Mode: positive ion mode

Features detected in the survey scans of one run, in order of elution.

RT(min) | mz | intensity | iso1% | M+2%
4.72 | 102.017 | 1.1e1 | - | -
4.73 | 155.006 | 3.9e1 | - | -
4.74 | 130.971 | 3.4e1 | - | -
4.74 | 112.962 | 1.0e1 | - | -
4.74 | 112.019 | 1.7e1 | - | -
4.74 | 158.011 | 1.2e1 | - | -
4.75 | 437.998 | 1.1e1 | - | -
4.77 | 756.329 | 4.1e0 | - | -
4.78 | 241.896 | 9.1e0 | - | -
4.80 | 112.023 | 1.6e1 | - | -
4.81 | 595.174 | 3.5e1 | 20 | -
4.81 | 577.181 | 2.2e1 | - | -
4.82 | 169.979 | 9.1e0 | - | -
4.82 | 172.000 | 8.1e0 | - | -
4.82 | 102.037 | 5.5e0 | - | -
4.84 | 428.080 | 2.5e1 | - | -
4.84 | 165.057 | 1.8e1 | - | -
4.85 | 856.148 | 2.7e1 | - | -
4.85 | 857.165 | 1.4e1 | - | -
4.85 | 763.271 | 7.1e0 | - | -
4.86 | 413.069 | 2.7e1 | 56 | -
4.86 | 1594.366 | 2.1e1 | - | -
4.86 | 827.153 | 1.8e1 | - | -
4.86 | 195.073 | 1.7e1 | - | -
4.86 | 884.147 | 8.1e0 | - | -
4.86 | 112.969 | 7.1e0 | - | -
4.87 | 339.099 | 8.1e0 | - | -
4.87 | 169.987 | 6.1e0 | - | -
4.88 | 793.212 | 4.2e1 | - | -
4.88 | 797.676 | 2.3e1 | - | -
4.88 | 102.094 | 2.3e1 | - | -
4.88 | 649.089 | 1.5e1 | - | -
4.88 | 809.183 | 1.3e1 | - | -
4.89 | 201.019 | 1.7e1 | - | -
4.89 | 785.190 | 1.2e1 | - | -
4.89 | 578.150 | 9.1e0 | - | -
4.90 | 577.161 | 3.2e1 | - | -
4.90 | 578.061 | 1.4e1 | - | -
4.90 | 102.017 | 4.8e0 | - | -
4.90 | 130.975 | 3.1e1 | - | -
4.90 | 641.239 | 7.0e0 | - | -
4.90 | 261.088 | 5.1e0 | - | -
4.95 | 376.238 | 4.1e0 | - | -
4.96 | 110.026 | 9.3e0 | - | -
4.96 | 151.049 | 4.1e0 | - | -
4.96 | 201.014 | 2.1e1 | 14 | -
4.97 | 139.969 | 7.5e0 | - | -
4.98 | 183.204 | 1.7e1 | - | -
4.98 | 700.224 | 5.1e0 | - | -
5.00 | 100.958 | 5.1e0 | - | -
5.00 | 100.018 | 5.1e0 | - | -
5.01 | 128.956 | 3.4e1 | - | -
5.01 | 102.033 | 4.1e0 | - | -
5.01 | 185.977 | 1.2e1 | - | -
5.02 | 677.159 | 8.1e0 | - | -
5.03 | 494.169 | 9.1e0 | - | -
5.03 | 111.521 | 6.1e0 | - | -
5.05 | 155.006 | 3.6e1 | - | -
5.05 | 594.283 | 1.4e1 | - | -
5.06 | 201.018 | 2.8e1 | - | -
5.06 | 185.994 | 2.2e1 | - | -
5.06 | 569.834 | 1.4e1 | - | -
5.07 | 341.140 | 1.0e1 | - | -
5.07 | 117.937 | 5.1e0 | - | -
5.07 | 128.954 | 3.7e1 | - | -
5.08 | 509.142 | 2.6e1 | - | -
5.08 | 112.018 | 1.9e1 | - | -
5.09 | 149.958 | 6.3e0 | - | -
5.09 | 580.157 | 5.1e0 | - | -
5.10 | 130.971 | 3.8e1 | - | -
5.10 | 599.140 | 5.1e0 | - | -
5.10 | 126.957 | 3.0e0 | - | -
5.12 | 185.988 | 2.2e1 | - | -
5.12 | 331.096 | 1.2e1 | - | -
5.12 | 177.062 | 1.2e1 | - | -
5.12 | 172.001 | 8.1e0 | - | -
5.12 | 569.199 | 3.6e1 | - | -
5.12 | 112.961 | 1.2e1 | - | -
5.12 | 111.521 | 7.3e0 | - | -
5.13 | 595.195 | 2.6e1 | - | -
5.13 | 111.987 | 1.6e1 | - | -
5.14 | 111.023 | 4.4e1 | - | -
5.14 | 201.013 | 2.1e1 | - | -
5.14 | 351.071 | 5.1e0 | - | -
5.15 | 147.056 | 6.1e0 | - | -
5.15 | 641.208 | 4.1e0 | - | -
5.16 | 639.218 | 1.8e1 | - | -
5.16 | 143.966 | 9.1e0 | - | -
5.16 | 125.986 | 5.1e0 | - | -
5.17 | 578.162 | 4.1e0 | - | -
5.18 | 799.185 | 2.9e1 | - | -
5.18 | 158.009 | 1.0e1 | - | -
5.18 | 139.966 | 1.4e1 | - | -
5.18 | 800.198 | 8.7e0 | - | -
5.18 | 102.509 | 3.0e0 | - | -
5.20 | 520.205 | 1.0e1 | - | -
5.21 | 655.199 | 1.1e1 | - | -
5.22 | 111.519 | 7.1e0 | - | -
5.23 | 333.220 | 7.1e0 | - | -
5.23 | 130.972 | 3.7e1 | - | -
5.23 | 149.958 | 8.1e0 | - | -
5.25 | 862.188 | 1.4e1 | - | -
5.26 | 550.253 | 1.2e1 | - | -
5.28 | 110.023 | 1.7e1 | - | -
5.29 | 747.238 | 4.1e0 | - | -
5.29 | 525.139 | 3.0e1 | - | -
5.29 | 354.097 | 2.5e1 | - | -
5.29 | 426.039 | 9.1e0 | - | -
5.30 | 1531.341 | 2.2e1 | - | -
5.30 | 547.060 | 1.1e1 | - | -
5.30 | 158.010 | 1.0e1 | - | -
5.31 | 112.021 | 2.0e1 | - | -
5.31 | 143.972 | 9.5e0 | - | -
5.31 | 1008.187 | 5.1e0 | - | -
5.32 | 102.133 | 5.8e0 | - | -
5.34 | 133.103 | 2.1e1 | - | -
5.34 | 847.251 | 7.1e0 | - | -
5.34 | 186.966 | 3.1e1 | - | -
5.34 | 113.022 | 5.1e0 | - | -
5.35 | 130.974 | 4.2e1 | - | -
5.35 | 155.007 | 3.1e1 | - | -
5.36 | 520.241 | 1.5e1 | - | -
5.37 | 115.969 | 1.5e1 | - | -
5.39 | 128.958 | 4.3e1 | - | -
5.39 | 182.988 | 2.0e1 | - | -
5.39 | 185.990 | 2.0e1 | - | -
5.39 | 114.973 | 1.3e1 | - | -
5.40 | 112.973 | 7.1e0 | - | -
5.40 | 139.963 | 5.7e0 | - | -
5.42 | 111.989 | 2.1e1 | - | -
5.43 | 111.524 | 8.3e0 | - | -
5.44 | 178.131 | 5.1e0 | - | -
5.45 | 149.031 | 7.1e0 | - | -
5.45 | 169.989 | 1.4e1 | - | -
5.46 | 201.012 | 2.4e1 | 12 | -
5.46 | 142.967 | 1.3e1 | - | -
5.47 | 659.202 | 3.9e1 | - | -
5.47 | 110.023 | 1.9e1 | - | -
5.47 | 145.937 | 1.1e1 | - | -
5.48 | 112.964 | 9.6e0 | - | -
5.48 | 130.018 | 6.1e0 | - | -
5.50 | 155.009 | 2.9e1 | - | -
5.50 | 963.282 | 1.1e1 | - | -
5.50 | 129.045 | 5.1e0 | - | -
5.51 | 201.019 | 2.7e1 | - | -
5.51 | 143.962 | 7.1e0 | - | -
5.52 | 759.214 | 2.2e1 | - | -
5.52 | 711.211 | 8.2e0 | - | -
5.53 | 671.204 | 1.6e1 | - | -
5.53 | 137.990 | 7.1e0 | - | -
5.54 | 177.055 | 9.1e0 | - | -
5.54 | 111.528 | 8.1e0 | - | -
5.54 | 139.961 | 6.6e0 | - | -
5.55 | 835.275 | 1.5e1 | - | -
5.56 | 186.966 | 2.5e1 | - | -
5.56 | 236.173 | 7.1e0 | - | -
5.57 | 102.096 | 3.2e1 | - | -
5.57 | 111.988 | 1.9e1 | - | -
5.57 | 130.011 | 6.1e0 | - | -
5.57 | 138.980 | 5.1e0 | - | -
5.58 | 130.971 | 3.1e1 | - | -
5.59 | 137.996 | 6.1e0 | - | -
5.60 | 149.956 | 8.1e0 | - | -
5.61 | 223.071 | 6.1e0 | - | -
5.63 | 660.212 | 1.4e1 | - | -
5.64 | 113.030 | 3.8e0 | - | -
5.65 | 130.973 | 4.3e1 | - | -
5.65 | 142.971 | 1.1e1 | - | -
5.65 | 143.965 | 1.0e1 | - | -
5.65 | 127.973 | 4.1e0 | - | -
5.65 | 102.130 | 3.0e0 | - | -
5.67 | 567.186 | 3.7e1 | - | -
5.67 | 182.990 | 2.3e1 | - | -
5.68 | 820.129 | 4.1e0 | - | -
5.70 | 185.992 | 1.8e1 | - | -
5.70 | 147.966 | 4.1e0 | - | -
5.71 | 111.523 | 7.9e0 | - | -
5.72 | 580.131 | 6.1e0 | - | -
5.73 | 131.969 | 4.1e0 | - | -
5.74 | 149.959 | 1.2e1 | - | -
5.75 | 771.231 | 2.8e1 | - | -
5.75 | 100.019 | 4.1e0 | - | -
5.76 | 331.086 | 3.4e1 | - | -
5.76 | 111.987 | 1.6e1 | - | -
5.76 | 115.974 | 1.4e1 | - | -
5.77 | 114.979 | 1.0e1 | - | -
5.77 | 458.736 | 3.4e0 | - | -
5.78 | 115.969 | 1.5e1 | - | -
5.78 | 181.993 | 4.1e0 | - | -
5.81 | 169.987 | 1.6e1 | - | -
5.81 | 719.215 | 1.0e1 | - | -
5.82 | 100.014 | 4.1e0 | - | -
5.83 | 130.970 | 2.9e1 | - | -
5.83 | 110.023 | 2.2e1 | - | -
5.83 | 100.512 | 1.6e1 | - | -
5.83 | 139.990 | 1.0e1 | - | -
5.83 | 159.963 | 1.1e1 | - | -
5.84 | 111.986 | 1.8e1 | - | -
5.84 | 760.233 | 5.9e0 | - | -
5.87 | 185.989 | 1.6e1 | - | -
5.87 | 102.039 | 8.4e0 | - | -
5.89 | 155.006 | 3.7e1 | - | -
5.89 | 182.992 | 2.9e1 | - | -
5.89 | 776.226 | 8.1e0 | - | -
5.90 | 329.989 | 1.4e1 | - | -
5.92 | 359.152 | 7.1e0 | - | -
5.94 | 1469.629 | 6.1e0 | - | -
5.94 | 151.949 | 5.1e0 | - | -
5.94 | 201.015 | 2.9e1 | - | -
5.94 | 689.236 | 1.2e1 | - | -
5.95 | 155.010 | 3.4e1 | - | -
5.95 | 143.963 | 8.6e0 | - | -
5.95 | 145.960 | 7.7e0 | - | -
5.97 | 115.970 | 2.0e1 | - | -
5.98 | 159.975 | 1.3e1 | - | -
6.00 | 169.987 | 1.1e1 | - | -
6.00 | 151.959 | 6.3e0 | - | -
6.00 | 107.074 | 5.1e0 | - | -
6.01 | 201.011 | 2.9e1 | - | -
6.03 | 699.200 | 4.4e1 | - | -
6.03 | 143.962 | 1.2e1 | - | -
6.03 | 236.953 | 7.1e0 | - | -
6.03 | 117.969 | 4.1e0 | - | -
6.03 | 153.134 | 4.1e0 | - | -
6.05 | 111.993 | 1.6e1 | - | -
6.05 | 142.970 | 1.1e1 | - | -
6.05 | 140.996 | 5.0e0 | - | -
6.06 | 185.003 | 1.5e1 | - | -
6.07 | 331.098 | 1.3e1 | - | -
6.07 | 145.948 | 1.1e1 | - | -
6.08 | 185.991 | 1.7e1 | - | -
6.08 | 331.091 | 1.0e1 | - | -
6.08 | 236.948 | 7.1e0 | - | -
6.09 | 102.099 | 2.2e1 | - | -
6.09 | 156.011 | 4.1e0 | - | -
6.09 | 126.958 | 3.3e0 | - | -
6.10 | 130.015 | 5.1e0 | - | -
6.11 | 102.095 | 3.2e1 | - | -
6.11 | 107.077 | 4.1e0 | - | -
6.11 | 114.975 | 1.3e1 | - | -
6.11 | 115.962 | 8.8e0 | - | -
6.12 | 672.229 | 6.1e0 | - | -
6.12 | 112.970 | 5.1e0 | - | -
6.13 | 115.968 | 2.0e1 | - | -
6.13 | 100.515 | 1.0e1 | - | -
6.13 | 151.955 | 4.1e0 | - | -
6.14 | 102.510 | 5.1e0 | - | -
6.15 | 111.984 | 1.7e1 | - | -
6.15 | 110.027 | 1.5e1 | - | -
6.15 | 184.989 | 1.2e1 | - | -
6.16 | 258.887 | 7.1e0 | - | -
6.17 | 201.018 | 3.0e1 | - | -
6.17 | 185.993 | 1.7e1 | - | -
6.17 | 184.995 | 1.5e1 | - | -
6.18 | 102.019 | 1.0e1 | - | -
6.18 | 145.932 | 6.3e0 | - | -
6.18 | 165.991 | 6.1e0 | - | -
6.19 | 112.964 | 9.1e0 | - | -
6.19 | 138.990 | 4.4e0 | - | -
6.19 | 335.091 | 3.1e0 | - | -
6.20 | 183.987 | 7.0e0 | - | -
6.21 | 557.180 | 2.9e1 | - | -
6.21 | 169.984 | 1.8e1 | - | -
6.21 | 143.967 | 9.7e0 | - | -
6.21 | 761.208 | 7.1e0 | - | -
6.21 | 151.951 | 4.1e0 | - | -
6.22 | 342.323 | 1.6e1 | - | -
6.23 | 107.073 | 5.6e0 | - | -
6.25 | 145.942 | 1.5e1 | - | -
6.25 | 143.974 | 1.0e1 | - | -
6.26 | 182.985 | 2.2e1 | - | -
6.27 | 155.007 | 4.4e1 | - | -
6.27 | 128.957 | 3.9e1 | - | -
6.27 | 112.021 | 2.6e1 | - | -
6.27 | 149.959 | 7.3e0 | - | -
6.27 | 689.232 | 3.2e1 | - | -
6.29 | 161.146 | 1.2e1 | - | -
6.30 | 124.962 | 5.1e0 | - | -
6.31 | 171.148 | 4.1e0 | - | -
6.32 | 114.977 | 1.0e1 | - | -
6.33 | 275.909 | 7.1e0 | - | -
6.33 | 112.520 | 4.1e0 | - | -
6.34 | 185.991 | 1.9e1 | - | -
6.34 | 171.996 | 1.0e1 | - | -
6.35 | 143.969 | 1.0e1 | - | -
6.36 | 186.970 | 2.9e1 | - | -
6.38 | 874.195 | 2.6e1 | - | -
6.38 | 547.300 | 1.4e1 | - | -
6.39 | 185.995 | 2.1e1 | - | -
6.40 | 779.239 | 9.1e0 | - | -
6.40 | 111.529 | 7.1e0 | - | -
6.42 | 169.984 | 1.3e1 | - | -
6.43 | 115.973 | 1.4e1 | - | -
6.43 | 127.979 | 4.1e0 | - | -
6.47 | 241.889 | 1.6e1 | - | -
6.49 | 111.522 | 8.1e0 | - | -
6.49 | 113.016 | 5.1e0 | - | -
6.49 | 102.130 | 3.0e0 | - | -
6.49 | 258.898 | 9.1e0 | - | -
6.49 | 156.020 | 4.1e0 | - | -
6.50 | 420.140 | 6.1e0 | - | -
6.52 | 115.968 | 1.3e1 | - | -
6.52 | 102.030 | 5.1e0 | - | -
6.53 | 172.002 | 1.1e1 | - | -
6.53 | 114.973 | 1.1e1 | - | -
6.54 | 159.970 | 1.1e1 | - | -
6.54 | 145.930 | 7.5e0 | - | -
6.54 | 110.023 | 2.8e1 | - | -
6.54 | 699.193 | 5.1e0 | - | -
6.54 | 208.952 | 4.1e0 | - | -
6.54 | 391.298 | 4.1e0 | - | -
6.55 | 186.965 | 3.8e1 | - | -
6.55 | 100.513 | 1.8e1 | - | -
6.56 | 155.982 | 4.1e0 | - | -
6.58 | 143.968 | 1.2e1 | - | -
6.58 | 156.973 | 7.1e0 | - | -
6.59 | 112.522 | 6.1e0 | - | -
6.62 | 201.014 | 2.7e1 | - | -
6.62 | 115.969 | 1.6e1 | - | -
6.63 | 101.514 | 4.1e0 | - | -
6.64 | 113.018 | 5.1e0 | - | -
6.65 | 112.019 | 3.2e1 | - | -
6.65 | 185.997 | 1.6e1 | - | -
6.69 | 185.992 | 1.8e1 | - | -
6.71 | 158.006 | 1.1e1 | - | -
6.71 | 130.014 | 6.1e0 | - | -
6.72 | 169.983 | 1.5e1 | - | -
6.72 | 111.527 | 1.0e1 | - | -
6.72 | 176.975 | 5.7e0 | - | -
6.72 | 184.000 | 5.1e0 | - | -
6.74 | 115.972 | 1.5e1 | - | -
6.75 | 169.979 | 1.4e1 | - | -
6.76 | 100.019 | 5.9e0 | - | -
6.76 | 186.967 | 3.7e1 | - | -
6.76 | 139.991 | 1.4e1 | - | -
6.76 | 129.967 | 4.1e0 | - | -
6.77 | 112.023 | 3.1e1 | - | -
6.77 | 102.097 | 2.9e1 | - | -
6.78 | 140.997 | 9.0e0 | - | -
6.79 | 100.514 | 1.5e1 | - | -
6.80 | 201.013 | 2.8e1 | - | -
6.80 | 149.955 | 8.1e0 | - | -
6.80 | 147.936 | 4.1e0 | - | -
6.81 | 115.969 | 1.9e1 | - | -
6.82 | 186.963 | 3.2e1 | - | -
6.83 | 117.965 | 7.2e0 | - | -
6.85 | 137.983 | 9.1e0 | - | -
6.86 | 201.017 | 4.1e1 | - | -
6.87 | 155.006 | 4.4e1 | - | -
6.87 | 156.021 | 5.1e0 | - | -
6.90 | 102.133 | 4.8e0 | - | -
6.91 | 112.020 | 3.3e1 | - | -
6.91 | 129.953 | 4.1e0 | - | -
6.92 | 143.962 | 1.3e1 | - | -
6.92 | 113.019 | 4.1e0 | - | -
6.93 | 102.094 | 2.2e1 | - | -
6.94 | 169.984 | 1.5e1 | - | -
6.95 | 285.170 | 5.5e0 | - | -
6.96 | 599.319 | 2.4e1 | - | -
6.96 | 563.290 | 4.1e0 | - | -
6.98 | 201.015 | 3.1e1 | - | -
6.98 | 139.967 | 1.0e1 | - | -
6.98 | 171.149 | 4.1e0 | - | -
6.98 | 138.979 | 4.1e0 | - | -
6.99 | 241.892 | 9.8e0 | - | -
6.99 | 258.884 | 7.2e0 | - | -
7.01 | 111.986 | 1.7e1 | - | -
7.02 | 112.525 | 4.1e0 | - | -
7.03 | 186.964 | 3.4e1 | - | -
7.03 | 114.974 | 1.1e1 | - | -
7.03 | 839.239 | 5.1e0 | - | -
7.04 | 113.024 | 8.1e0 | - | -
7.04 | 102.132 | 6.2e0 | - | -
7.05 | 263.874 | 3.0e0 | - | -
7.06 | 112.960 | 9.1e0 | - | -
7.08 | 201.020 | 2.5e1 | - | -
7.09 | 115.967 | 1.5e1 | - | -
7.09 | 646.300 | 5.1e0 | - | -
7.09 | 112.519 | 6.1e0 | - | -
7.10 | 114.977 | 9.1e0 | - | -
7.12 | 131.979 | 5.1e0 | - | -
7.13 | 307.100 | 2.8e1 | - | -
7.13 | 235.175 | 1.8e1 | - | -
7.13 | 159.123 | 1.6e1 | - | -
7.14 | 169.987 | 1.7e1 | - | -
7.15 | 102.015 | 5.1e0 | - | -
7.15 | 112.963 | 1.2e1 | - | -
7.15 | 159.970 | 1.1e1 | - | -
7.15 | 386.171 | 8.1e0 | - | -
7.15 | 102.038 | 3.5e0 | - | -
7.16 | 266.074 | 3.2e1 | - | -
7.16 | 182.995 | 2.6e1 | - | -
7.17 | 258.901 | 6.5e0 | - | -
7.18 | 102.097 | 3.0e1 | - | -
7.20 | 142.972 | 1.3e1 | - | -
7.20 | 113.018 | 4.9e0 | - | -
7.20 | 150.135 | 5.1e0 | - | -
7.21 | 383.157 | 2.0e1 | - | -
7.21 | 102.019 | 7.1e0 | - | -
7.21 | 263.874 | 3.0e0 | - | -
